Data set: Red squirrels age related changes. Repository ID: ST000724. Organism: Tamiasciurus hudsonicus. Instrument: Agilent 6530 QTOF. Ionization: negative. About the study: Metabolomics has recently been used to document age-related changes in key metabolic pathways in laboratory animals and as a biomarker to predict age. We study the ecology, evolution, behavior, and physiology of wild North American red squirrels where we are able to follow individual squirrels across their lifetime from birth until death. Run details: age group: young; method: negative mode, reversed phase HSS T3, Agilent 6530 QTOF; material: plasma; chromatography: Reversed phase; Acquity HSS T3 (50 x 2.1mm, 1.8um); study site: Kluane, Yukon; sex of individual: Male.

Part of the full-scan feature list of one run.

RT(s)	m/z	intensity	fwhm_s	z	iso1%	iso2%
30	158.978	8.2e4	3	1	16	13
30	272.959	4.0e4	3	-	-	-
30	273.960	1.3e4	3	-	-	-
30	274.957	1.3e4	3	-	-	-
30	262.930	1.3e4	3	1	28	58
31	226.966	4.7e4	4	1	16	18
32	362.941	5.2e4	3	-	-	-
32	294.953	3.0e4	3	1	21	17
32	430.929	2.0e4	4	-	-	-
32	248.961	1.4e5	3	1	5	-
32	316.948	1.3e5	3	1	5	-
32	452.924	1.1e5	3	-	-	-
32	384.936	1.0e5	3	-	-	-
32	588.899	9.8e4	3	-	-	-
32	520.912	9.5e4	3	-	-	-
32	180.972	5.2e4	3	-	-	-
33	112.986	2.8e5	3	1	2	-
34	306.919	3.6e4	3	-	-	-
34	374.907	2.3e4	3	-	-	-
34	442.894	2.1e4	3	-	-	-
34	510.882	1.9e4	3	-	-	-
34	578.869	1.5e4	3	-	-	-
34	102.957	5.8e4	2	-	-	-
34	296.890	3.3e4	2	-	-	-
34	238.931	3.3e4	3	-	-	-
34	228.903	2.4e4	2	-	-	-
34	298.887	2.1e4	2	-	-	-
34	104.954	1.9e4	2	-	-	-
34	230.900	1.6e4	2	-	-	-
34	170.944	1.4e4	3	-	-	-
34	356.846	1.3e4	2	-	-	-
35	92.928	5.1e4	3	-	-	-
35	286.861	2.9e4	3	-	-	-
35	288.858	2.6e4	3	-	-	-
35	220.871	1.4e4	3	-	-	-
35	268.801	2.9e4	2	-	-	-
35	276.833	2.6e4	2	-	-	-
35	266.804	1.8e4	2	-	-	-
35	270.798	1.8e4	2	-	-	-
35	280.827	1.5e4	2	-	-	-
35	150.886	1.5e4	2	-	-	-
35	152.883	1.5e4	2	-	-	-
36	154.062	1.4e4	2	-	-	-
41	179.056	4.0e4	3	-	-	-
41	133.014	3.0e5	3	1	5	-
41	231.063	1.9e5	3	-	-	-
41	119.035	1.7e5	4	1	4	-
41	149.045	6.0e4	4	1	7	-
41	144.030	4.3e4	4	-	-	-
41	131.036	2.4e4	3	-	-	-
41	264.058	2.1e4	3	-	-	-
41	155.011	1.8e4	4	-	-	-
41	435.045	1.3e4	4	1	16	-
42	268.801	1.6e4	3	-	-	-
42	116.068	1.4e4	3	-	-	-
42	116.036	3.6e4	4	-	-	-
42	202.974	2.0e4	4	-	-	-
43	145.015	2.1e5	4	-	-	-
43	197.808	5.3e4	5	-	-	-
43	101.025	3.7e4	4	1	5	-
43	174.039	1.2e4	4	-	-	-
43	191.020	1.4e6	4	1	7	2
43	248.978	8.1e4	4	1	7	35
43	195.811	4.4e4	5	-	-	-
43	270.960	4.3e4	4	-	-	-
43	111.009	3.4e4	4	-	-	-
43	199.805	2.6e4	5	-	-	-
43	328.919	1.7e4	4	-	-	-
43	359.026	1.7e4	3	-	-	-
43	272.958	1.4e4	4	-	-	-
44	641.019	3.9e4	3	1	20	-
44	448.991	3.6e4	3	1	15	6
44	663.001	1.8e4	3	1	21	-
44	877.011	1.3e4	3	1	30	-
44	405.027	1.8e5	3	1	13	-
44	619.037	4.5e4	3	1	20	-
44	524.977	1.9e4	3	1	17	10
44	855.028	1.4e4	3	1	31	-
45	427.011	5.7e4	4	1	17	6
45	310.969	3.2e4	4	-	-	-
45	332.950	1.4e4	4	1	10	-
46	133.049	6.5e4	4	1	6	-
46	147.029	3.2e4	4	-	-	-
46	279.039	1.6e4	7	1	13	36
50	146.983	4.2e4	7	1	4	33
50	208.974	2.6e4	14	1	5	6
50	129.020	2.0e4	5	-	-	-
50	186.042	1.2e4	6	-	-	-
51	201.038	8.9e4	6	1	7	-
51	173.009	7.4e4	6	-	-	-
51	269.087	5.1e4	6	1	11	4
51	187.042	3.9e4	4	1	9	-
51	125.001	3.7e4	5	-	-	-
51	126.998	1.3e4	5	-	-	-
51	89.025	7.7e5	4	1	3	1
51	179.055	6.1e4	5	-	-	-
52	146.045	1.2e4	5	-	-	-
52	240.049	2.0e4	3	-	-	-
53	128.035	2.9e5	4	-	-	-
53	131.038	1.8e4	4	1	8	-
53	308.098	1.7e4	4	1	18	7
53	185.994	1.7e4	4	-	-	-
55	285.062	1.3e4	6	-	-	-
55	145.014	6.5e4	6	-	-	-
55	116.035	2.6e4	5	1	6	-
55	101.024	1.2e4	6	1	6	-
56	279.039	2.1e4	6	-	-	-
56	243.061	1.9e4	5	1	10	-
58	188.055	3.1e4	4	-	-	-
58	205.035	2.9e4	5	-	-	-
58	189.041	6.2e4	3	-	-	-
59	115.003	4.5e4	3	-	-	-
59	187.041	2.4e4	4	-	-	-
60	89.025	6.0e5	4	1	3	1
60	179.055	4.7e4	5	-	-	-
60	225.061	1.3e4	13	1	12	-
60	174.040	1.3e4	4	-	-	-
60	167.020	5.6e4	6	1	8	-
61	147.028	1.7e4	7	-	-	-
61	133.050	6.9e4	5	1	6	-
63	191.020	9.8e5	6	1	7	2
63	111.009	2.4e4	6	1	6	-
63	405.028	4.5e4	4	1	15	5
63	310.968	4.3e4	5	1	8	8
63	248.979	1.6e4	5	1	9	34
64	288.987	2.5e4	5	-	-	-
66	135.030	6.5e4	12	1	7	-
68	117.019	8.2e4	5	1	5	-
74	128.035	8.0e4	5	-	-	-
75	130.051	2.7e4	7	-	-	-
76	115.003	1.3e4	5	1	5	-
78	151.026	1.4e5	7	1	7	1
80	180.066	1.6e5	5	1	10	1
80	188.055	2.2e4	4	-	-	-
81	424.136	3.2e4	3	1	22	-
81	383.121	2.3e4	4	1	20	-
81	117.019	8.0e4	5	1	5	-
82	279.038	1.1e5	7	1	11	32
84	243.061	1.8e4	7	-	-	-
84	189.040	3.3e4	5	-	-	-
86	161.045	6.8e4	6	1	8	2
86	147.064	1.6e4	8	-	-	-
87	147.029	1.4e4	6	1	7	-
88	130.050	3.4e4	5	-	-	-
91	162.838	1.5e4	25	1	3	-
91	160.841	1.5e4	26	-	-	-
92	215.034	2.9e4	11	-	-	-
92	207.087	2.6e4	4	1	10	-
93	103.040	2.8e4	5	1	6	-
93	117.019	1.9e4	5	1	5	-
93	171.027	1.4e4	20	-	-	-
93	229.070	1.2e4	5	-	-	-
96	198.074	1.6e4	10	1	11	-
97	130.087	1.3e5	10	1	7	1
98	205.035	3.8e4	4	1	9	-
98	263.044	1.9e4	11	-	-	-
103	129.060	7.1e4	10	-	-	-
106	142.051	1.7e4	4	-	-	-
110	371.121	1.3e4	5	1	21	4
111	325.032	1.2e4	19	1	14	33
112	387.022	1.2e4	14	-	-	-
112	557.137	3.3e4	5	1	27	7
113	267.074	5.3e5	7	1	11	2
113	535.155	1.7e5	4	1	24	5
113	303.050	9.0e4	8	1	12	35
113	142.051	4.7e4	6	1	8	-
113	410.132	3.0e4	4	1	20	5
113	365.041	2.8e4	8	1	14	8
113	96.960	2.1e4	16	-	-	-
113	335.061	2.4e4	13	1	15	3
119	365.019	6.0e4	6	1	15	7
133	142.050	5.4e4	4	1	9	2
134	207.076	2.1e4	10	1	14	-
138	167.047	3.2e4	11	1	7	-
141	115.040	9.9e4	14	1	7	-
149	117.055	1.7e4	12	1	7	-
149	144.066	2.3e4	5	1	8	-
150	131.035	1.4e4	5	1	9	-
150	232.059	2.5e4	9	1	13	-
151	351.132	1.5e4	8	1	23	-
154	188.986	1.3e6	9	1	7	5
154	164.072	2.8e5	8	1	10	1
155	376.047	1.2e4	7	1	21	-
155	400.962	8.3e4	7	1	14	-
155	109.029	1.2e4	9	1	9	-
159	197.808	1.5e4	7	-	-	-
177	233.013	1.5e4	14	1	12	7
180	117.056	3.7e4	12	1	8	-
180	461.094	2.2e4	8	1	22	6
181	161.081	1.5e4	11	1	9	-
182	156.066	1.5e4	4	-	-	-
188	172.991	5.9e5	6	1	7	5
194	217.017	2.9e4	14	1	12	8
201	313.093	2.4e4	5	1	16	3
203	218.104	1.5e5	5	1	9	2
203	254.080	1.5e4	5	1	13	33
207	112.986	1.3e4	60	-	-	-
216	461.094	2.4e4	5	1	22	7
217	117.056	8.4e4	12	1	7	-
217	253.119	3.1e4	4	1	14	-
